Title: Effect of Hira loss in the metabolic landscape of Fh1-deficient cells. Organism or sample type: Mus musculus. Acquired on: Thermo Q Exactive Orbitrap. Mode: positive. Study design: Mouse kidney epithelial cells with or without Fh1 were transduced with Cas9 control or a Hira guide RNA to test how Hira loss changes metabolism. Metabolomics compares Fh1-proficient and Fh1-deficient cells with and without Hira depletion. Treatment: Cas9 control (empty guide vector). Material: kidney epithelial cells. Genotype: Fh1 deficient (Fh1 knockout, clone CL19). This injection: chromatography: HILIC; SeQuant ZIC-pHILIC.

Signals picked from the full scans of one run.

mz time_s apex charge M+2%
432.068 472 2.2e5 - -
308.196 472 2.1e5 - -
166.053 473 2.2e6 1 -
187.107 473 1.3e6 - -
274.187 473 5.9e5 - -
346.031 473 5.1e5 - -
98.984 473 4.4e5 - -
306.129 473 3.9e5 - -
190.050 473 2.4e5 - -
265.165 473 2.3e5 - -
147.076 473 2.1e5 - -
173.092 473 2.1e5 - -
279.159 474 5.7e5 1 -
136.062 474 2.8e5 - -
206.140 474 2.0e5 - -
114.091 475 1.3e6 - -
401.247 475 5.7e5 - -
377.140 475 3.2e5 - -
129.102 475 2.6e5 - -
200.173 475 2.6e5 - -
300.201 475 2.4e5 - -
326.159 475 2.3e5 - -
240.170 475 1.9e5 - -
288.143 476 5.7e5 - -
414.259 476 4.5e5 - -
409.176 476 4.2e5 - -
386.195 476 2.8e5 - -
249.108 476 2.3e5 - -
221.138 476 2.2e5 - -
183.101 476 2.1e5 - -
294.133 476 2.1e5 - -
130.159 476 2.0e5 - -
132.065 477 5.9e5 - -
136.087 477 4.1e5 - -
370.233 477 3.9e5 - -
212.131 477 2.4e5 - -
212.062 477 2.2e5 - -
212.125 477 2.2e5 - -
212.072 477 2.1e5 - -
368.257 477 2.0e5 - -
186.221 479 5.7e5 - -
384.221 479 4.3e5 - -
230.113 479 3.7e5 - -
358.049 479 2.4e5 - -
149.117 479 1.9e5 - -
232.117 480 3.7e5 - -
331.201 480 2.9e5 - -
685.202 480 2.3e5 - -
441.201 480 1.9e5 - -
246.181 481 2.5e5 - -
138.066 482 3.4e5 - -
165.102 482 2.8e5 - -
101.060 482 2.7e5 - -
372.065 482 2.6e5 - -
88.076 483 1.8e6 - -
102.074 483 7.8e5 - -
220.182 483 1.9e5 - -
117.066 484 4.8e5 - -
212.127 484 2.2e5 - -
202.108 484 2.1e5 - -
658.248 486 2.2e5 - -
301.142 487 4.0e5 - -
212.066 487 2.4e5 - -
457.269 487 2.3e5 - -
371.112 489 3.2e5 - -
398.195 489 2.2e5 - -
582.200 490 8.7e5 1 -
663.316 490 3.8e5 - -
244.118 491 3.9e5 - -
317.154 491 3.0e5 - -
92.071 491 2.6e5 - -
440.205 493 3.2e5 - -
415.185 493 2.3e5 - -
247.129 494 4.3e5 - -
243.137 494 3.3e5 - -
486.280 495 6.4e5 - -
204.098 495 4.7e5 - -
127.086 495 3.3e5 - -
261.159 495 3.2e5 - -
253.179 495 2.7e5 - -
170.081 495 2.5e5 - -
216.094 495 2.2e5 - -
189.123 495 2.0e5 - -
247.057 496 1.4e6 - -
99.055 496 3.0e5 - -
145.097 496 2.2e5 - -
372.065 496 2.0e5 - -
353.206 497 4.4e5 - -
178.122 497 3.3e5 - -
86.096 497 2.4e5 - -
309.180 497 1.9e5 - -
196.097 497 1.9e5 - -
130.050 498 3.6e5 - -
122.081 498 2.4e5 - -
237.169 498 2.4e5 - -
188.111 498 2.0e5 - -
663.649 498 1.9e5 - -
94.065 498 1.9e5 - -
269.039 498 1.9e5 - -
317.171 500 1.9e5 - -
